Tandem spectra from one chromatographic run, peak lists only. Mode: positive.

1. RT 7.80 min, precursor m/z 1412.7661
Intense (> 20 %): 177.091; 201.111; 255.157; 273.168; 377.195; 401.215; 402.219; 577.300; 601.320; 1412.759

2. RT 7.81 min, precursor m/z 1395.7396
Intense (> 20 %): 111.042; 177.090; 201.111; 255.161; 273.168; 377.194; 401.215; 402.218; 473.272; 1395.733

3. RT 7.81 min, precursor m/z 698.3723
Intense (> 20 %): 177.089; 365.135; 366.133; 377.198 | Moderate (5–20 %): 111.043; 201.111; 337.103; 401.219; 667.511; 685.528

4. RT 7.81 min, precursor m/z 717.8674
Intense (> 20 %): 111.044; 177.090; 201.108; 377.193; 401.216; 428.246; 457.170; 709.357; 709.859; 716.367

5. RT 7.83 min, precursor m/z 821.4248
Intense (> 20 %): 821.420 | Moderate (5–20 %): 177.090; 599.281; 600.287; 617.289; 618.293 | Faint (≤ 5 %): 105.033; 201.110; 223.094; 681.264

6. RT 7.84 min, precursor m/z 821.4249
Intense (> 20 %): 821.419 | Moderate (5–20 %): 177.090; 599.281; 600.286; 617.290; 618.294 | Faint (≤ 5 %): 105.033; 111.044; 578.303; 579.306

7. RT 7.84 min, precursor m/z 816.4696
Intense (> 20 %): 105.032; 177.090; 377.192; 577.300; 578.304; 599.281; 617.293; 799.437; 800.445 | Moderate (5–20 %): 201.111

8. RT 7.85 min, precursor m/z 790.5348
Intense (> 20 %): 101.059; 111.043; 129.053; 215.127; 341.267; 415.231; 773.506; 774.501; 788.610; 790.527

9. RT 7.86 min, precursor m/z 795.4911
Intense (> 20 %): 793.561; 795.485 | Moderate (5–20 %): 577.300 | Faint (≤ 5 %): 101.059; 111.042; 177.091; 455.223; 578.306; 669.340; 670.340

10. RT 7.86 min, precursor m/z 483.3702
Intense (> 20 %): 483.367 | Moderate (5–20 %): 125.097; 171.098; 189.113; 227.126; 239.147; 435.371; 441.215 | Faint (≤ 5 %): 480.402; 481.335

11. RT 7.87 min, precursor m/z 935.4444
Intense (> 20 %): 935.438 | Moderate (5–20 %): 105.032; 119.050; 177.090; 191.107; 545.237; 559.250; 613.297; 931.494; 932.489

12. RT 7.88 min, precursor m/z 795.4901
Intense (> 20 %): 577.301; 793.563; 795.486 | Moderate (5–20 %): 105.033; 177.089 | Faint (≤ 5 %): 377.195; 495.295; 578.300; 669.344; 709.410

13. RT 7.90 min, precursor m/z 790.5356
Intense (> 20 %): 111.043; 129.054; 215.126; 341.266; 429.249; 629.353; 755.490; 773.505; 774.504; 790.527

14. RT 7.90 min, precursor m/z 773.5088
Intense (> 20 %): 101.060; 111.044; 341.266; 415.232; 429.248; 541.377; 629.349; 630.356; 755.492; 773.503

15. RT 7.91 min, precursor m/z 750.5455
Intense (> 20 %): 385.234; 386.238; 750.542 | Moderate (5–20 %): 337.100; 365.133; 746.589 | Faint (≤ 5 %): 251.050; 287.120; 385.308; 387.239

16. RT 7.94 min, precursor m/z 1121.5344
Intense (> 20 %): 1121.528 | Moderate (5–20 %): 177.089; 545.229; 599.283; 600.280; 745.339; 799.383; 800.386; 999.490; 1117.569

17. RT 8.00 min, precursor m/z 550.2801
Intense (> 20 %): 177.090 | Moderate (5–20 %): 105.032; 178.093; 201.112; 228.137; 328.186; 377.196; 401.217 | Faint (≤ 5 %): 111.044; 428.243

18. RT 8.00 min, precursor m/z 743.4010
Intense (> 20 %): 385.233; 743.397 | Moderate (5–20 %): 177.088; 199.168; 200.171; 377.194 | Faint (≤ 5 %): 247.130; 363.254; 364.250; 578.305

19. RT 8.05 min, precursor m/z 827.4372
Intense (> 20 %): 485.286; 486.288 | Moderate (5–20 %): 177.091; 365.136; 487.291; 577.300; 813.460 | Faint (≤ 5 %): 377.197; 619.349; 825.494

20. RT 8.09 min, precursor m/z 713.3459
Intense (> 20 %): 713.341 | Moderate (5–20 %): 105.033; 177.089; 337.103; 353.302; 365.137; 366.135; 378.197; 417.191 | Faint (≤ 5 %): 354.306

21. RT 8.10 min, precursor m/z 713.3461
Intense (> 20 %): 177.089; 713.342 | Moderate (5–20 %): 105.032; 111.042; 288.162; 337.103; 365.134; 366.141; 377.192; 399.173

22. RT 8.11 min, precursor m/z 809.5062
Intense (> 20 %): 809.501 | Faint (≤ 5 %): 111.044; 469.238; 509.307; 537.302; 577.371; 683.361; 684.360; 723.426; 805.549

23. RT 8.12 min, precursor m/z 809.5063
Intense (> 20 %): 809.501 | Faint (≤ 5 %): 301.197; 341.263; 469.243; 470.244; 509.305; 537.301; 683.361; 684.359; 723.422

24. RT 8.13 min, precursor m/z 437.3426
Intense (> 20 %): 107.085; 135.118; 141.114; 155.016; 159.116; 214.129; 257.181; 281.186; 295.161; 299.229

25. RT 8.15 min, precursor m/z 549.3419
Intense (> 20 %): 449.376; 471.365; 549.338 | Moderate (5–20 %): 133.065; 177.096; 189.050; 239.143; 245.094; 406.257 | Faint (≤ 5 %): 357.222

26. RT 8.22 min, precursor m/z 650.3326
Intense (> 20 %): 177.089; 201.111; 377.194 | Moderate (5–20 %): 105.032; 178.094; 255.158; 327.252; 328.187; 378.199; 401.214

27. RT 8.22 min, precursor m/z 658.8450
Intense (> 20 %): 177.090 | Moderate (5–20 %): 105.031; 133.083; 201.112; 228.133; 255.156; 377.191; 497.766; 498.275; 500.750

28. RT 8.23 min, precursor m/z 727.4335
Intense (> 20 %): 365.135 | Moderate (5–20 %): 141.163; 223.143; 363.301; 366.137 | Faint (≤ 5 %): 142.166

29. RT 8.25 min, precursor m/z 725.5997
Intense (> 20 %): 363.300; 365.135 | Moderate (5–20 %): 141.163; 223.144; 366.138 | Faint (≤ 5 %): 163.074; 364.304

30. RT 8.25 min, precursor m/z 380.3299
Intense (> 20 %): 141.163; 223.145 | Moderate (5–20 %): 142.166; 224.148; 363.298 | Faint (≤ 5 %): 153.031

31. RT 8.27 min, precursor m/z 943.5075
Intense (> 20 %): 943.501 | Moderate (5–20 %): 177.092; 199.167; 940.544 | Faint (≤ 5 %): 111.042; 178.090; 545.234; 599.280; 621.361; 939.545

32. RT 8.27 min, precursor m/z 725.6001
Intense (> 20 %): 363.301; 365.135 | Moderate (5–20 %): 141.163; 223.145; 366.137 | Faint (≤ 5 %): 343.155; 364.306

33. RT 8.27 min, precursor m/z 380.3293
Intense (> 20 %): 141.162; 223.144 | Moderate (5–20 %): 142.166; 224.148; 241.153; 320.248; 363.302; 364.303 | Faint (≤ 5 %): 244.872; 360.059

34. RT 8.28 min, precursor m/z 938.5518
Intense (> 20 %): 105.032; 111.043; 129.054; 177.090; 199.167; 201.108; 255.160; 377.194; 399.268; 938.549

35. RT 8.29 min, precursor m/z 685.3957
Intense (> 20 %): 685.391 | Moderate (5–20 %): 177.088; 321.107; 385.285; 603.446 | Faint (≤ 5 %): 123.043; 322.116; 378.201; 386.287; 397.215

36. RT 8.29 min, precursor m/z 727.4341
Intense (> 20 %): 365.135; 366.138 | Moderate (5–20 %): 141.164; 223.144; 363.301; 364.304 | Faint (≤ 5 %): 224.150

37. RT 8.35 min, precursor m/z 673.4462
Intense (> 20 %): 673.441 | Moderate (5–20 %): 129.055; 273.170; 295.147; 297.097; 313.161; 393.128; 483.292 | Faint (≤ 5 %): 201.105; 207.101

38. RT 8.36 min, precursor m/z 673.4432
Intense (> 20 %): 673.440 | Moderate (5–20 %): 111.043; 175.009; 177.087; 187.073; 273.168; 295.150; 313.162; 393.125; 533.290

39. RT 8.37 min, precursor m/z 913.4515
Intense (> 20 %): 599.283; 913.445 | Moderate (5–20 %): 105.032; 177.091; 345.127; 477.249; 477.325; 578.293; 600.285; 617.291

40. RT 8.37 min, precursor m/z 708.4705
Intense (> 20 %): 365.133; 366.136; 708.463 | Moderate (5–20 %): 172.085; 229.013; 291.239; 303.198; 341.266; 367.134; 520.289

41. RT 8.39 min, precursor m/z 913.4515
Intense (> 20 %): 177.090; 477.319; 599.283; 913.447 | Moderate (5–20 %): 105.032; 175.009; 527.227; 578.307; 579.311; 600.282

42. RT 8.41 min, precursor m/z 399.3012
Intense (> 20 %): 399.298 | Moderate (5–20 %): 125.056; 130.997; 139.146; 171.067; 199.075; 259.141; 279.229; 379.297; 397.279

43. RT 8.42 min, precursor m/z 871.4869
Intense (> 20 %): 871.479 | Moderate (5–20 %): 177.091; 178.095; 423.201; 435.359; 477.320; 545.238; 560.388; 745.337; 867.518

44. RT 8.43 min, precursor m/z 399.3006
Intense (> 20 %): 399.298 | Moderate (5–20 %): 245.126; 259.143 | Faint (≤ 5 %): 105.034; 126.097; 145.982; 343.154; 371.079; 383.315; 397.287

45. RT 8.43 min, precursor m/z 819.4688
Intense (> 20 %): 153.053; 365.133; 366.141; 477.315; 478.319; 817.388 | Moderate (5–20 %): 177.090; 457.346; 479.327; 524.774

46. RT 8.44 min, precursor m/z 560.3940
Intense (> 20 %): 560.391 | Moderate (5–20 %): 197.080; 257.101; 369.227; 558.371 | Faint (≤ 5 %): 179.066; 239.091; 258.104; 323.292; 370.225

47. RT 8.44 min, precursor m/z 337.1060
Intense (> 20 %): 337.103 | Faint (≤ 5 %): 107.082; 121.097; 139.146; 196.182; 198.182; 291.297; 303.293; 321.314; 322.314

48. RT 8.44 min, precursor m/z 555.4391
Intense (> 20 %): 236.126; 254.138; 366.262 | Moderate (5–20 %): 181.048; 190.122; 199.059; 237.132; 252.120; 255.141; 367.268

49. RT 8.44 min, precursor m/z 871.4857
Intense (> 20 %): 871.481 | Moderate (5–20 %): 105.031; 177.090; 377.197; 435.355; 495.289; 549.333; 560.391; 745.335; 869.528

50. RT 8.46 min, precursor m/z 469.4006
Intense (> 20 %): 171.064; 175.015; 210.111; 228.122 | Moderate (5–20 %): 109.098; 136.110; 164.111; 211.114; 229.124; 283.185

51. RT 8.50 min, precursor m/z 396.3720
Intense (> 20 %): 133.099; 135.114; 139.144; 145.101; 157.099; 159.115; 233.226; 273.175; 394.297; 396.369

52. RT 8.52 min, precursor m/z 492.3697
Intense (> 20 %): 105.033; 177.089 | Moderate (5–20 %): 178.092; 195.100; 227.163; 243.097; 335.295; 336.292; 353.304; 450.280

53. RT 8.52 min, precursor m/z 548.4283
Intense (> 20 %): 115.110; 173.153; 177.088; 231.193; 539.913; 540.410; 542.393; 548.426 | Moderate (5–20 %): 298.737; 542.889

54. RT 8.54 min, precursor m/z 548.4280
Intense (> 20 %): 173.153; 539.912; 540.414; 548.425 | Moderate (5–20 %): 177.091; 231.193; 266.138; 269.712; 540.907; 542.394

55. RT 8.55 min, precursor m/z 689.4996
Intense (> 20 %): 689.495 | Moderate (5–20 %): 141.112; 177.092; 686.567; 687.453 | Faint (≤ 5 %): 105.033; 112.084; 335.217; 355.281; 377.195

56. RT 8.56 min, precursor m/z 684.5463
Intense (> 20 %): 259.151; 295.224; 337.269; 351.251; 355.284; 369.261; 631.493; 684.549 | Moderate (5–20 %): 649.509; 667.527

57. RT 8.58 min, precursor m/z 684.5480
Intense (> 20 %): 277.216; 295.226; 337.272; 351.249; 355.284; 356.283; 369.260; 631.492; 649.499; 684.538

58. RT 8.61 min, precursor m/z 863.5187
Intense (> 20 %): 105.033; 111.043; 177.090; 178.091; 341.266; 342.271; 377.194; 541.370; 542.375; 577.302

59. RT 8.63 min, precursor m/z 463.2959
Intense (> 20 %): 463.292 | Moderate (5–20 %): 323.132; 337.152 | Faint (≤ 5 %): 107.086; 121.028; 175.152; 197.003; 273.176; 341.266; 377.197

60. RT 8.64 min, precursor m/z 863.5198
Intense (> 20 %): 105.033; 111.042; 177.090; 201.110; 341.267; 377.194; 541.369; 577.298 | Moderate (5–20 %): 129.054; 833.548

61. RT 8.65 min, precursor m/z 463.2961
Intense (> 20 %): 463.293 | Moderate (5–20 %): 323.137; 337.152 | Faint (≤ 5 %): 105.031; 176.021; 178.085; 195.118; 338.155; 447.405; 461.281

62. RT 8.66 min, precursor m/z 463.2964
Intense (> 20 %): 447.402; 463.292 | Moderate (5–20 %): 195.122; 323.134; 337.153; 448.406 | Faint (≤ 5 %): 147.062; 175.013; 201.111; 425.356

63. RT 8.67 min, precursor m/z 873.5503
Intense (> 20 %): 495.255; 513.264; 873.545 | Moderate (5–20 %): 129.053; 201.111; 423.197; 496.258; 514.267; 594.243; 733.387

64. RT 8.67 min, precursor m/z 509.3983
Intense (> 20 %): 105.032; 131.107; 145.121; 177.090; 243.098; 369.238; 369.296; 491.427; 509.394 | Moderate (5–20 %): 229.082

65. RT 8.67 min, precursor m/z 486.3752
Intense (> 20 %): 175.014; 315.169; 441.311 | Moderate (5–20 %): 142.117; 176.013; 193.022; 301.155 | Faint (≤ 5 %): 109.073; 122.104; 442.319

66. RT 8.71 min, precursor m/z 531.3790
Intense (> 20 %): 531.378 | Moderate (5–20 %): 171.101; 391.222; 493.389 | Faint (≤ 5 %): 120.964; 142.116; 191.108; 251.063; 355.255; 494.389

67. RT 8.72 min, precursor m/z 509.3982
Intense (> 20 %): 98.983; 131.106; 239.139; 243.098; 369.238; 379.293; 383.254; 509.394 | Moderate (5–20 %): 229.082; 370.241

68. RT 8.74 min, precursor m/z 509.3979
Intense (> 20 %): 98.984; 131.106; 239.139; 243.098; 369.237; 509.395 | Moderate (5–20 %): 141.164; 229.080; 383.252; 384.259

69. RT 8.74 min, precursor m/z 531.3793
Intense (> 20 %): 531.377 | Moderate (5–20 %): 172.103 | Faint (≤ 5 %): 120.963; 171.097; 184.888; 186.115; 235.119; 252.077; 265.084; 266.070

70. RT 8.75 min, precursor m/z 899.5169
Intense (> 20 %): 899.512 | Moderate (5–20 %): 105.034; 175.013; 177.090; 201.113; 283.265; 463.290; 546.230; 599.271; 895.565

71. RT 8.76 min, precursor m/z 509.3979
Intense (> 20 %): 98.982; 131.106; 239.140; 243.098; 369.239; 370.240; 383.256; 509.393 | Moderate (5–20 %): 145.122; 507.363

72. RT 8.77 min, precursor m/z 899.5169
Intense (> 20 %): 899.512 | Moderate (5–20 %): 105.032; 175.013; 177.093; 441.299; 545.237; 777.474; 895.583 | Faint (≤ 5 %): 315.170; 523.328

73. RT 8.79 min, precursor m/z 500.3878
Intense (> 20 %): 175.015; 315.172 | Moderate (5–20 %): 176.022; 177.088; 193.023; 316.171; 455.325; 461.312; 463.293 | Faint (≤ 5 %): 141.090

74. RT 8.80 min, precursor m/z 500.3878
Intense (> 20 %): 175.014; 315.169 | Moderate (5–20 %): 176.016; 193.026; 455.324 | Faint (≤ 5 %): 199.167; 316.173; 456.333; 461.314; 463.289

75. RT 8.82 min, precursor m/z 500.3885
Intense (> 20 %): 175.014; 315.170 | Moderate (5–20 %): 193.026; 316.173; 455.327 | Faint (≤ 5 %): 141.165; 176.017; 177.088; 456.329

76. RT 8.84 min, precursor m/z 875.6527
Intense (> 20 %): 421.328; 422.330; 477.309 | Moderate (5–20 %): 337.152; 478.315 | Faint (≤ 5 %): 196.997; 417.183; 419.311; 423.336; 479.308

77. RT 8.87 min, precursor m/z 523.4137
Intense (> 20 %): 243.098; 383.255; 521.213; 523.410 | Moderate (5–20 %): 145.121; 175.018; 244.102; 384.258; 479.311; 480.319

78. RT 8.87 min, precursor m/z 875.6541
Intense (> 20 %): 421.328; 422.331; 477.309 | Moderate (5–20 %): 419.314; 423.332; 478.314 | Faint (≤ 5 %): 175.016; 196.996; 873.114; 875.641

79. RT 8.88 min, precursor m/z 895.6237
Intense (> 20 %): 299.175; 441.296; 442.302; 477.309 | Moderate (5–20 %): 175.013; 283.264; 337.152; 439.331; 478.312; 895.619

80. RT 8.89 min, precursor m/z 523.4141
Intense (> 20 %): 243.098; 383.254; 384.257; 523.412 | Moderate (5–20 %): 98.984; 145.121; 187.036; 244.101; 479.315; 521.210

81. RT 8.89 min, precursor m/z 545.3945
Intense (> 20 %): 545.392 | Moderate (5–20 %): 185.113; 265.079; 477.313 | Faint (≤ 5 %): 251.027; 255.202; 385.276; 405.239; 478.309; 543.380

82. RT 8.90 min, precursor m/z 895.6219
Intense (> 20 %): 299.176; 439.333; 441.296; 442.301; 477.309; 478.313 | Moderate (5–20 %): 175.013; 283.260; 337.152; 455.328

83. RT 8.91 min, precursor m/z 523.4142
Intense (> 20 %): 243.098; 383.255; 523.409 | Moderate (5–20 %): 98.985; 145.122; 187.034; 384.256; 479.314; 521.213 | Faint (≤ 5 %): 244.101

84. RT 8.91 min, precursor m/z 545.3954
Intense (> 20 %): 545.394 | Moderate (5–20 %): 185.114; 265.080; 477.308; 478.313 | Faint (≤ 5 %): 161.005; 175.016; 265.114; 337.097; 405.234

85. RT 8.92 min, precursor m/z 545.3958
Intense (> 20 %): 545.393 | Moderate (5–20 %): 185.113; 265.080 | Faint (≤ 5 %): 175.015; 191.005; 266.085; 278.927; 405.235; 455.316; 477.307

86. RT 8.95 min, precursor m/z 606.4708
Intense (> 20 %): 225.075; 597.954; 598.455; 606.467 | Moderate (5–20 %): 173.152; 207.063; 233.176; 433.255; 493.277; 545.383

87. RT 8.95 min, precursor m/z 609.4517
Intense (> 20 %): 597.955; 598.458; 606.405; 606.467; 606.968; 607.411; 607.467; 609.445 | Moderate (5–20 %): 173.153; 600.427

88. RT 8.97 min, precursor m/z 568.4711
Intense (> 20 %): 383.252; 523.411; 524.413 | Moderate (5–20 %): 98.985; 145.122; 243.098; 295.187; 441.297; 525.420 | Faint (≤ 5 %): 384.258

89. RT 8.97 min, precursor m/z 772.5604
Intense (> 20 %): 111.043; 201.112; 273.167; 337.308; 338.314; 401.213; 473.272; 737.515; 755.533 | Moderate (5–20 %): 665.452

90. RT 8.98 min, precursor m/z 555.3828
Intense (> 20 %): 105.033; 177.090 | Moderate (5–20 %): 106.035; 123.040; 178.093 | Faint (≤ 5 %): 102.130; 275.074; 371.110; 523.441; 541.446

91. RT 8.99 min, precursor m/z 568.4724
Intense (> 20 %): 383.254; 523.412; 524.416 | Moderate (5–20 %): 113.105; 145.118; 243.100; 383.335; 384.250; 525.417 | Faint (≤ 5 %): 524.970

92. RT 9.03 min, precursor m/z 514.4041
Intense (> 20 %): 175.015; 177.091; 329.186; 469.343; 477.311 | Moderate (5–20 %): 105.033; 315.166; 316.171; 377.194; 470.341

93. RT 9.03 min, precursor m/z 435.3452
Intense (> 20 %): 435.342 | Moderate (5–20 %): 117.095; 154.061; 169.194; 177.092; 184.891; 195.120; 239.145; 251.055; 271.258

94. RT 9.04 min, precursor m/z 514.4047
Intense (> 20 %): 175.014; 177.090; 315.171 | Moderate (5–20 %): 193.024; 256.127; 316.170; 329.187; 469.344; 470.351; 477.312

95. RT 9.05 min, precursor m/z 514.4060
Intense (> 20 %): 175.014; 177.090; 181.048; 255.122; 315.169; 469.341 | Moderate (5–20 %): 176.016; 199.059; 256.123; 329.185

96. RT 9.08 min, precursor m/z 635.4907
Intense (> 20 %): 626.973; 635.486 | Moderate (5–20 %): 117.091; 141.112; 173.151; 283.264; 337.108; 627.471; 627.974; 633.431

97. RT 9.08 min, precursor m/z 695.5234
Intense (> 20 %): 201.125; 228.135; 246.146; 256.131; 320.147; 321.150; 376.211; 394.220; 506.345 | Moderate (5–20 %): 274.143

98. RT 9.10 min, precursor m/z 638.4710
Intense (> 20 %): 635.487; 635.990; 636.461; 638.468 | Moderate (5–20 %): 115.111; 173.152; 626.973; 627.475; 627.980; 629.451

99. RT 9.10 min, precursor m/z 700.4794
Intense (> 20 %): 700.476 | Moderate (5–20 %): 173.153; 177.089; 229.138; 246.145; 256.135; 274.143; 311.282; 340.174; 416.205

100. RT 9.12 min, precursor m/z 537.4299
Intense (> 20 %): 145.121; 243.098; 244.101; 383.256; 397.271; 537.427 | Moderate (5–20 %): 98.984; 187.034; 384.258; 398.272

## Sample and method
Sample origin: Homo sapiens
Mass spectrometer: maXis
Material: skin swab
Study: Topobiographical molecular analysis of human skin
